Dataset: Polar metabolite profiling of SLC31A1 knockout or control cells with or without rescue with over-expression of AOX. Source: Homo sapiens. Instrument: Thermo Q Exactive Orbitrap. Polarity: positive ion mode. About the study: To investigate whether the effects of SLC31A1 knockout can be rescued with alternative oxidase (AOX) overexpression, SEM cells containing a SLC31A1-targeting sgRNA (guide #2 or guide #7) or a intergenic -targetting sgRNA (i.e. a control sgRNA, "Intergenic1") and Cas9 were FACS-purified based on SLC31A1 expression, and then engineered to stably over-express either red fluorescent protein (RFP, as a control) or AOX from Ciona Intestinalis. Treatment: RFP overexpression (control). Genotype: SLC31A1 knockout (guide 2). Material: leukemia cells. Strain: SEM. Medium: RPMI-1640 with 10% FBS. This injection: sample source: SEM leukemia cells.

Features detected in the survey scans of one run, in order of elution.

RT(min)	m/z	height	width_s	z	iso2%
11.03	464.138	3.9e4	12	-	-
11.03	175.181	3.8e4	21	-	-
11.06	381.042	2.1e5	14	-	-
11.06	388.144	1.9e5	15	-	-
11.06	375.052	7.4e4	29	-	-
11.06	330.081	7.1e4	14	-	-
11.06	212.066	5.7e4	29	-	-
11.06	462.145	4.8e4	17	-	-
11.06	241.067	4.3e4	12	-	-
11.06	491.043	4.2e4	11	-	-
11.06	457.058	3.6e4	20	-	-
11.06	209.045	3.0e4	25	-	-
11.08	243.050	2.6e5	14	-	-
11.08	350.155	1.7e5	12	-	-
11.08	252.993	1.5e5	49	-	-
11.08	403.084	1.0e5	73	-	-
11.08	343.053	8.1e4	14	-	-
11.08	417.064	5.6e4	158	-	-
11.08	195.029	5.6e4	14	-	-
11.08	473.132	4.9e4	90	-	-
11.08	425.083	4.4e4	14	-	-
11.08	153.018	3.4e4	23	-	-
11.08	363.150	3.1e4	8	-	-
11.08	136.039	3.0e4	9	-	-
11.08	253.034	2.9e4	11	-	-
11.11	327.079	3.7e5	12	-	-
11.11	355.097	7.8e4	15	-	-
11.11	412.107	7.4e4	51	-	-
11.11	744.080	5.4e4	12	-	-
11.11	404.080	3.7e4	14	-	-
11.11	89.071	3.6e4	55	-	-
11.11	372.091	3.2e4	15	-	-
11.13	203.103	1.5e5	9	-	-
11.13	222.097	1.0e5	8	-	-
11.13	330.029	7.2e4	26	-	-
11.13	265.055	6.7e4	12	-	-
11.13	333.086	6.6e4	23	-	-
11.13	503.102	6.2e4	59	-	-
11.13	287.087	5.3e4	8	-	-
11.13	430.119	4.4e4	47	-	-
11.13	409.076	4.3e4	35	-	-
11.13	549.108	3.0e4	12	-	-
11.13	110.060	2.9e4	11	-	-
11.16	160.076	6.1e4	93	-	-
11.16	445.110	3.6e4	14	-	-
11.16	168.066	3.4e4	9	-	-
11.16	268.967	3.4e4	15	-	-
11.16	532.131	3.4e4	12	-	-
11.16	208.061	3.1e4	11	-	-
11.18	426.006	2.1e5	15	-	-
11.18	181.009	1.6e5	29	-	-
11.18	193.144	3.6e4	17	-	-
11.18	542.116	3.6e4	18	-	-
11.18	514.121	3.5e4	14	-	-
11.18	389.080	3.4e4	12	-	-
11.18	196.982	3.2e4	12	-	-
11.21	354.083	2.3e5	20	-	-
11.21	288.071	9.7e4	23	-	-
11.21	112.051	8.8e4	17	-	-
11.21	460.129	7.1e4	41	-	-
11.21	427.098	5.3e4	21	-	-
11.21	467.020	4.9e4	9	-	-
11.21	449.103	4.5e4	31	-	-
11.21	465.084	4.4e4	58	-	-
11.21	379.026	3.0e4	14	-	-
11.24	346.087	1.4e5	18	-	-
11.24	560.123	4.3e4	21	-	-
11.24	214.180	2.7e4	34	-	-
11.26	323.060	3.2e4	6	-	-
11.29	746.095	1.2e5	15	-	-
11.29	290.146	6.7e4	11	-	-
11.29	359.038	6.7e4	17	-	-
11.29	353.087	6.6e4	18	-	-
11.29	329.048	5.2e4	32	-	-
11.29	377.082	4.4e4	15	-	-
11.29	360.053	3.6e4	31	-	-
11.29	572.144	3.3e4	98	-	-
11.29	130.086	2.7e4	12	-	-
11.31	291.032	6.6e4	14	-	-
11.31	175.144	5.5e4	20	-	-
11.31	303.032	5.1e4	14	-	-
11.31	467.114	5.1e4	63	-	-
11.31	394.095	4.8e4	63	-	-
11.31	227.184	3.0e4	25	-	-
11.34	232.082	3.7e5	6	-	-
11.34	296.097	2.8e5	6	-	-
11.34	152.047	2.3e5	530	-	-
11.34	213.087	1.8e5	6	-	-
11.34	171.077	1.5e5	8	-	-
11.34	444.078	1.5e5	6	-	-
11.34	214.071	1.4e5	6	-	-
11.34	383.092	1.2e5	34	-	-
11.34	461.358	9.9e4	14	-	-
11.34	302.098	9.2e4	14	-	-
11.34	143.082	8.6e4	9	-	-
11.34	335.072	8.3e4	5	-	-
11.34	129.066	8.3e4	5	-	-
11.34	236.124	8.1e4	18	-	-
11.34	141.066	7.5e4	44	-	-
11.34	113.071	7.1e4	37	-	-
11.34	97.028	6.6e4	15	-	-
11.34	823.592	6.3e4	31	-	-
11.34	216.050	5.9e4	21	-	-
11.34	267.119	5.7e4	21	-	-
11.34	374.091	5.2e4	52	-	-
11.34	386.079	5.1e4	14	-	-
11.34	172.116	4.6e4	127	-	-
11.34	202.119	4.5e4	29	-	-
11.34	444.379	4.5e4	70	-	-
11.34	266.135	4.5e4	79	-	-
11.34	369.053	4.4e4	31	-	-
11.34	384.112	4.4e4	28	-	-
11.34	126.128	4.3e4	31	-	-
11.34	290.269	4.2e4	276	-	-
11.34	274.056	4.1e4	8	-	-
11.34	127.050	4.0e4	20	-	-
11.34	163.072	3.7e4	40	-	-
11.34	374.106	3.6e4	14	-	-
11.34	128.071	3.5e4	112	-	-
11.36	242.642	3.3e5	17	2	-
11.36	319.076	2.8e5	17	-	-
11.36	344.108	2.3e5	14	-	-
11.36	645.128	1.1e5	15	-	-
11.36	348.075	9.6e4	17	-	-
11.36	617.818	9.6e4	31	-	-
11.36	706.364	8.6e4	32	-	-
11.36	529.080	8.0e4	17	-	-
11.36	211.019	7.1e4	21	-	-
11.36	458.114	7.1e4	113	-	-
11.36	434.091	6.0e4	98	-	-
11.36	171.029	5.2e4	32	-	-
11.36	422.091	5.2e4	90	-	-
11.36	988.310	5.1e4	35	-	-
11.36	556.148	5.0e4	96	-	-
11.36	493.059	4.4e4	28	-	-
11.36	478.087	4.3e4	41	-	-
11.36	425.093	3.7e4	46	-	-
11.36	229.034	3.4e4	9	-	-
11.36	498.109	3.1e4	17	-	-
11.36	150.055	2.5e4	49	-	-
11.39	507.097	1.7e5	18	1	-
11.39	247.045	1.2e5	20	-	-
11.39	438.095	8.1e4	67	-	-
11.39	705.935	7.9e4	29	-	-
11.39	484.276	7.3e4	17	-	-
11.39	225.072	6.7e4	18	-	-
11.39	706.508	5.6e4	18	-	-
11.39	486.126	5.5e4	23	-	-
11.39	500.161	4.1e4	28	-	-
11.39	98.096	3.7e4	301	-	-
11.39	287.039	3.1e4	31	-	-
11.39	352.123	3.0e4	15	-	-
11.41	443.051	3.2e5	12	1	-
11.41	247.056	2.6e5	15	-	-
11.41	465.032	1.5e5	12	1	-
11.41	328.087	1.4e5	18	-	-
11.41	165.051	1.4e5	15	-	-
11.41	238.038	1.2e5	12	-	-
11.41	460.078	8.5e4	11	-	-
11.41	337.076	7.1e4	101	-	-
11.41	194.030	5.1e4	12	-	-
11.41	185.112	4.6e4	70	-	-
11.41	356.118	3.6e4	12	-	-
11.44	236.052	3.1e5	14	1	16
11.44	213.036	1.5e5	12	-	-
11.44	182.078	1.5e5	18	-	-
11.44	617.944	1.4e5	23	-	-
11.44	165.068	1.2e5	17	-	-
11.44	174.998	9.5e4	21	-	-
11.44	315.067	9.4e4	15	-	-
11.44	323.045	8.9e4	11	-	-
11.44	82.014	8.7e4	17	-	-
11.44	274.041	7.7e4	12	-	-
11.44	197.023	7.3e4	12	-	-
11.44	156.991	6.8e4	12	-	-
11.44	196.025	5.3e4	11	-	-
11.44	141.051	4.9e4	17	-	-
11.44	282.082	4.8e4	35	-	-
11.44	228.975	4.3e4	8	-	-
11.44	270.002	4.3e4	9	-	-
11.44	310.112	3.9e4	26	-	-
11.44	987.909	3.6e4	12	-	-
11.44	459.112	3.5e4	17	-	-
11.44	823.927	3.5e4	14	-	-
11.44	375.000	3.3e4	9	-	-
11.44	386.128	3.2e4	11	-	-
11.46	254.062	1.1e5	14	-	-
11.46	706.221	1.0e5	40	-	-
11.46	618.194	9.5e4	40	-	-
11.46	988.109	4.3e4	18	-	-
11.46	289.066	4.2e4	15	-	-
11.46	207.109	4.1e4	23	-	-
11.46	372.016	3.5e4	8	-	-
11.49	706.078	1.2e5	28	-	-
11.49	286.055	4.7e4	25	-	-
11.52	410.072	1.4e5	34	-	-
11.52	255.009	6.2e4	23	-	-
11.52	618.445	5.4e4	18	-	-
11.52	433.038	5.2e4	18	-	-
11.52	344.990	3.6e4	8	-	-
